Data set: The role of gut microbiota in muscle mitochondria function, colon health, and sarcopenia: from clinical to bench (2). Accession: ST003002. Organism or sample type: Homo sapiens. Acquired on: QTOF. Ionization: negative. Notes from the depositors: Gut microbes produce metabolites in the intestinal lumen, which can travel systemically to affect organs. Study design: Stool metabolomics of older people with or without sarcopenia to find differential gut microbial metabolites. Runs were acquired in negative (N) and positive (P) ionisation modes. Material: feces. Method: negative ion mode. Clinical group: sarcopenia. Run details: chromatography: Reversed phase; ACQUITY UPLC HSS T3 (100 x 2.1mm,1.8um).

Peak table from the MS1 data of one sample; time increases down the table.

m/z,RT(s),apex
103.977,10,3.3e2
628.871,13,2.9e2
103.977,16,2.9e2
605.884,21,3.0e2
103.977,27,3.3e2
628.870,34,3.7e2
103.977,34,3.0e2
155.977,38,3.1e2
162.940,41,1.2e3
318.051,41,1.1e3
210.962,41,3.5e2
227.101,42,9.5e2
223.020,42,4.2e2
497.929,42,4.1e2
418.973,42,8.3e2
436.945,42,7.4e2
534.922,42,6.4e2
453.896,42,6.4e2
648.874,42,5.9e2
355.919,42,5.4e2
516.949,42,4.8e2
338.970,42,4.1e2
630.900,43,1.0e3
550.896,43,8.7e2
526.823,43,8.5e2
320.997,43,7.2e2
576.957,43,3.1e2
314.895,43,1.1e3
216.918,43,9.4e2
412.872,43,6.5e2
169.987,44,6.1e2
276.928,44,5.3e2
118.970,44,4.6e2
480.980,44,3.6e2
538.991,45,9.3e2
216.034,45,8.5e2
78.960,45,5.2e2
381.005,45,1.1e3
287.110,45,9.3e2
173.013,45,7.4e2
274.958,45,6.2e2
326.012,45,6.1e2
285.026,45,6.0e2
426.005,45,4.8e2
554.968,45,4.0e2
134.944,46,1.2e3
174.088,46,1.0e3
244.015,46,1.0e3
170.998,46,9.6e2
168.028,46,7.6e2
470.910,46,6.9e2
80.966,46,5.7e2
472.908,46,5.0e2
372.934,46,4.7e2
220.996,46,4.3e2
426.876,46,7.6e2
328.900,46,7.4e2
330.898,46,6.0e2
524.853,46,5.9e2
428.872,46,5.6e2
154.062,46,5.4e2
266.005,46,4.9e2
379.956,47,8.7e2
608.909,47,7.8e2
477.931,47,7.1e2
575.909,47,6.4e2
594.931,47,5.6e2
216.029,47,4.8e2
320.997,47,4.7e2
418.973,47,4.0e2
728.877,47,1.1e3
746.850,47,1.1e3
436.945,47,7.3e2
632.899,47,7.2e2
826.854,47,6.8e2
534.922,47,6.4e2
256.966,47,6.3e2
388.064,47,3.8e2
416.105,47,3.8e2
393.892,47,2.5e2
173.104,48,1.2e3
398.025,48,9.6e2
200.034,48,4.6e2
284.074,48,9.2e2
223.138,48,8.7e2
196.059,48,5.4e2
263.097,49,1.1e3
244.166,49,7.5e2
280.103,49,7.4e2
149.101,49,6.4e2
178.072,49,3.7e2
142.051,49,1.2e3
113.025,49,1.1e3
83.014,49,8.6e2
123.056,49,7.8e2
149.046,49,7.3e2
198.076,49,4.2e2
251.077,50,1.2e3
393.151,50,1.1e3
179.056,50,9.5e2
214.049,50,9.1e2
158.082,50,9.0e2
84.046,50,8.7e2
122.025,50,8.3e2
231.098,50,6.9e2
115.004,50,6.5e2
408.197,50,6.5e2
193.035,50,6.3e2
253.092,50,5.7e2
201.124,50,5.3e2
171.077,50,4.9e2
341.109,50,4.4e2
127.041,50,4.1e2
215.033,50,3.1e2
112.041,50,3.0e2
258.057,50,1.2e3
93.046,50,1.2e3
229.072,50,1.2e3
137.036,50,1.1e3
130.051,50,1.1e3
216.052,50,1.1e3
103.040,50,1.0e3
288.119,50,9.8e2
201.088,50,8.9e2
158.047,50,8.4e2
187.071,50,8.4e2
73.030,50,8.4e2
156.067,50,7.3e2
176.056,50,6.9e2
136.992,50,6.7e2
230.067,50,6.3e2
215.104,50,6.1e2
267.073,50,5.8e2
316.114,50,5.6e2
272.080,50,5.1e2
94.031,50,4.8e2
300.118,50,4.5e2
108.045,50,3.8e2
262.091,50,3.7e2
221.067,51,1.2e3
185.022,51,1.1e3
87.009,51,1.1e3
257.066,51,1.0e3
233.067,51,9.8e2
160.062,51,8.8e2
185.093,51,8.7e2
333.095,51,8.6e2
131.035,51,8.4e2
163.061,51,8.0e2
359.075,51,7.1e2
140.082,51,6.8e2
308.098,51,6.6e2
360.139,51,6.5e2
293.087,51,6.4e2
305.087,51,6.2e2
129.020,51,6.0e2
244.129,51,5.6e2
143.036,51,5.5e2
283.074,51,5.3e2
177.040,51,5.2e2
287.078,51,4.7e2
274.094,51,4.7e2
217.072,51,4.4e2
219.051,51,3.9e2
259.083,51,3.6e2
235.080,51,3.5e2
186.077,51,3.3e2
86.025,51,3.0e2
292.102,51,1.0e3
203.104,51,9.6e2
205.071,51,9.1e2
214.072,51,8.6e2
215.056,51,7.9e2
160.044,51,7.8e2
369.132,51,7.2e2
183.016,51,7.1e2
190.071,51,7.0e2
244.085,51,6.7e2
241.071,51,6.7e2
159.030,51,5.1e2
170.997,51,5.1e2
249.061,51,5.0e2
263.076,51,4.6e2
955.969,51,4.1e2
115.040,51,4.0e2
166.051,51,3.2e2
386.095,51,3.0e2
234.098,52,1.2e3
144.066,52,1.2e3
271.082,52,1.2e3
80.966,52,9.3e2
170.046,52,8.2e2
279.038,52,7.4e2
99.009,52,7.0e2
216.089,52,5.8e2
253.038,52,5.5e2
269.067,52,5.2e2
99.046,52,3.6e2
133.051,52,3.5e2
343.994,53,3.8e2
346.011,53,1.1e3
173.013,53,9.5e2
130.943,53,7.3e2
162.940,53,7.1e2
157.036,53,6.2e2
178.978,53,5.4e2
303.023,53,4.6e2
274.060,53,3.9e2
267.943,53,3.9e2
173.962,53,3.4e2
204.000,54,1.2e3
176.980,54,9.9e2
361.988,54,9.2e2
377.966,54,4.1e2
315.005,54,2.6e2
221.025,55,6.1e2
179.014,55,5.5e2
119.948,55,5.1e2
181.071,55,3.5e2
393.894,55,2.8e2
184.062,55,9.1e2
287.049,55,8.4e2
169.017,55,5.2e2
178.951,55,4.5e2
207.002,56,5.4e2
222.952,56,4.4e2
216.051,57,3.6e2
78.035,57,1.1e3
186.040,58,6.1e2
103.977,58,4.8e2
130.052,58,4.2e2
170.045,58,2.8e2
82.954,58,3.4e2
78.959,59,9.2e2
167.909,59,4.3e2
164.837,59,4.2e2
254.070,60,3.4e2
245.114,60,5.0e2
384.934,61,3.9e2
147.946,61,3.6e2
97.960,61,3.1e2
129.936,61,2.9e2
225.932,61,7.1e2
121.923,61,4.5e2
210.900,61,3.2e2
267.940,61,3.1e2
227.904,61,3.1e2
269.914,62,5.9e2
232.975,62,4.8e2
207.968,62,3.7e2
258.182,62,3.0e2
165.913,63,9.0e2
184.886,63,3.5e2
201.889,64,5.3e2
197.903,64,4.9e2
203.887,64,4.1e2
119.947,64,3.9e2
195.933,64,3.5e2
137.036,65,1.1e3
1036.991,65,2.9e2
158.046,65,3.0e2
177.845,66,8.9e2
223.848,66,7.7e2
179.841,66,7.5e2
170.884,66,4.8e2
259.816,66,4.1e2
158.847,66,4.1e2
178.834,66,7.1e2
230.114,66,4.3e2
209.948,66,3.9e2
168.887,66,2.4e2
244.130,67,6.9e2
203.074,67,4.8e2
87.009,67,3.9e2
393.893,67,3.4e2
204.087,67,1.2e3
173.093,67,1.2e3
304.151,67,6.9e2
368.083,67,5.4e2
231.134,68,1.1e3
323.099,68,9.6e2
92.026,68,9.5e2
234.098,68,9.2e2
82.955,68,7.9e2
170.045,68,7.8e2
187.063,68,6.8e2
97.960,68,6.5e2
133.051,68,6.2e2
100.077,68,5.1e2
186.041,68,3.6e2
214.071,68,3.6e2
152.986,68,3.3e2
514.892,68,2.4e2
341.028,68,6.3e2
163.040,68,5.2e2
270.973,68,3.5e2
281.036,69,1.2e3
292.103,69,6.7e2
367.926,69,1.1e3
369.923,69,6.2e2
110.025,69,4.9e2
376.065,69,4.0e2
200.056,70,9.1e2
173.082,70,9.2e2
174.077,71,9.7e2
259.130,71,6.9e2
157.863,71,4.4e2
165.912,71,5.1e2
87.045,71,4.4e2
170.884,71,3.4e2
142.087,72,6.6e2
292.924,72,3.8e2
157.014,72,1.2e3
412.061,72,7.3e2
220.991,72,7.0e2
290.928,72,5.4e2
215.064,72,4.3e2
212.089,72,4.0e2
250.037,73,4.8e2
216.908,73,3.1e2
161.045,73,4.1e2
87.926,73,3.7e2
197.903,73,2.3e2
103.920,74,1.2e3
240.994,74,1.1e3
120.038,74,5.6e2
219.012,74,4.6e2
261.054,74,3.5e2
272.927,74,3.5e2
99.009,75,1.2e3
164.058,75,8.5e2
296.007,75,7.8e2
206.021,75,7.5e2
221.987,75,7.4e2
265.078,75,7.1e2
249.904,75,5.9e2
271.923,75,5.7e2
256.959,75,5.7e2
210.940,75,5.4e2
147.976,75,4.2e2
151.887,75,3.7e2
238.072,75,3.1e2
201.088,75,2.7e2
285.880,75,9.8e2
243.881,75,9.4e2
277.860,75,9.0e2
360.070,75,6.0e2
251.987,75,4.1e2
243.914,75,3.3e2
236.968,75,3.0e2
127.871,76,1.2e3
279.857,76,9.8e2
175.972,76,2.6e2
213.076,76,5.6e2
193.816,77,4.1e2
254.070,77,1.1e3
135.031,78,1.0e3
259.816,78,4.1e2
227.068,78,3.6e2
150.042,78,9.2e2
303.050,78,5.5e2
330.069,78,4.8e2
172.062,78,3.1e2
393.894,78,3.0e2
227.904,79,7.5e2
380.052,79,4.1e2
345.079,79,5.2e2
318.060,79,4.9e2
201.124,80,6.4e2
119.947,80,3.7e2
165.042,80,4.4e2
340.151,80,2.7e2
363.941,80,2.5e2
221.024,81,3.0e2
247.840,81,3.4e2
267.939,81,2.8e2
189.858,82,3.9e2
151.887,82,3.6e2
259.816,82,3.0e2
254.949,82,3.2e2
145.862,83,4.7e2
149.918,83,2.8e2
178.951,84,2.8e2
103.040,84,7.2e2
59.015,84,4.0e2
216.909,84,3.6e2
129.056,84,3.1e2
198.907,85,4.6e2
181.938,85,2.8e2
194.928,86,1.1e3
125.036,86,5.3e2
251.078,86,1.0e3
170.884,86,7.0e2
325.108,86,2.7e2
115.040,87,1.1e3
215.140,87,1.2e3
213.076,88,3.4e2
207.967,88,3.1e2
180.053,89,1.1e3
153.042,89,4.2e2
